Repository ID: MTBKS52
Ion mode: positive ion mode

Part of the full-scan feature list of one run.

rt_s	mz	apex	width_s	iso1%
1015	733.561	2.0e1	6	-
1015	749.696	1.8e1	4	-
1015	652.657	5.2e1	4	-
1015	645.612	4.7e1	7	-
1015	401.288	3.6e1	3	-
1015	696.653	3.0e1	4	-
1016	590.558	4.6e1	4	-
1016	605.578	4.5e1	8	-
1016	526.532	3.3e1	7	-
1016	745.648	2.0e1	3	-
1016	790.649	1.8e1	6	-
1016	660.637	4.7e1	4	-
1016	690.675	4.4e1	4	-
1016	698.632	3.2e1	5	-
1016	561.516	3.1e1	11	-
1016	587.526	2.8e1	5	-
1016	555.561	2.4e1	8	-
1016	752.715	1.6e1	3	-
1016	136.026	1.2e1	4	-
1017	609.611	4.1e1	9	-
1017	905.761	3.4e1	16	-
1017	714.678	3.2e1	11	-
1017	539.524	2.6e1	6	-
1017	795.635	2.3e1	4	-
1017	653.574	1.9e1	4	-
1017	562.535	5.3e1	13	-
1017	628.574	4.3e1	5	-
1017	684.637	3.7e1	17	-
1017	399.312	3.0e1	3	-
1017	709.679	2.7e1	10	-
1017	720.711	2.7e1	4	-
1017	533.476	2.3e1	7	-
1017	497.477	1.7e1	5	-
1017	766.726	1.6e1	3	-
1018	623.618	4.8e1	5	-
1018	357.264	3.9e1	9	-
1018	273.174	2.9e1	4	-
1018	712.654	2.7e1	7	-
1018	542.572	2.2e1	4	-
1018	674.657	4.1e1	4	-
1018	445.325	3.3e1	6	-
1018	685.646	2.8e1	6	-
1018	261.133	1.5e1	3	-
1018	514.533	1.3e1	4	-
1019	652.668	4.3e1	6	-
1019	602.567	4.0e1	4	-
1019	560.525	3.2e1	5	-
1019	537.501	2.9e1	7	-
1019	704.681	2.7e1	5	-
1019	958.566	1.5e1	2	-
1019	952.582	2.0e1	4	-
1019	384.348	1.7e1	4	-
1020	685.452	4.1e1	4	-
1020	697.659	4.2e1	11	-
1020	193.162	4.1e1	3	-
1020	374.305	2.6e1	4	-
1020	489.335	2.3e1	5	-
1020	487.371	2.2e1	9	-
1020	173.138	1.7e1	2	-
1021	226.186	5.3e1	3	-
1021	360.326	4.8e1	3	-
1021	366.332	1.5e1	5	-
1021	175.148	3.3e1	4	-
1021	961.585	2.6e1	8	-
1021	336.329	1.2e1	8	-
1022	670.619	3.2e1	2	-
1022	547.491	2.7e1	3	-
1022	265.961	1.8e1	4	-
1022	644.603	4.8e1	11	-
1022	549.516	3.2e1	7	-
1022	795.608	2.8e1	7	-
1022	701.655	2.6e1	3	-
1022	748.538	1.2e1	3	-
1023	615.563	4.0e1	3	-
1023	631.579	4.0e1	4	-
1023	601.536	3.6e1	3	-
1023	589.537	3.6e1	5	-
1023	558.500	2.6e1	5	-
1023	415.295	2.3e1	12	-
1023	598.626	1.8e1	5	-
1023	643.595	3.5e1	3	-
1023	560.512	3.2e1	10	-
1023	597.609	3.1e1	4	-
1023	494.455	2.8e1	5	-
1023	371.277	2.6e1	9	-
1023	797.626	2.4e1	5	-
1023	625.646	2.1e1	4	-
1023	484.496	1.9e1	5	-
1023	480.450	1.7e1	4	-
1023	394.347	1.7e1	6	-
1024	673.639	5.1e1	8	-
1024	682.638	4.6e1	8	-
1024	536.512	4.3e1	12	-
1024	586.529	3.6e1	7	-
1024	671.620	3.4e1	9	-
1024	556.592	3.0e1	4	-
1024	512.517	2.9e1	12	-
1024	955.611	2.2e1	6	-
1024	129.992	1.7e1	3	-
1024	540.553	4.8e1	7	-
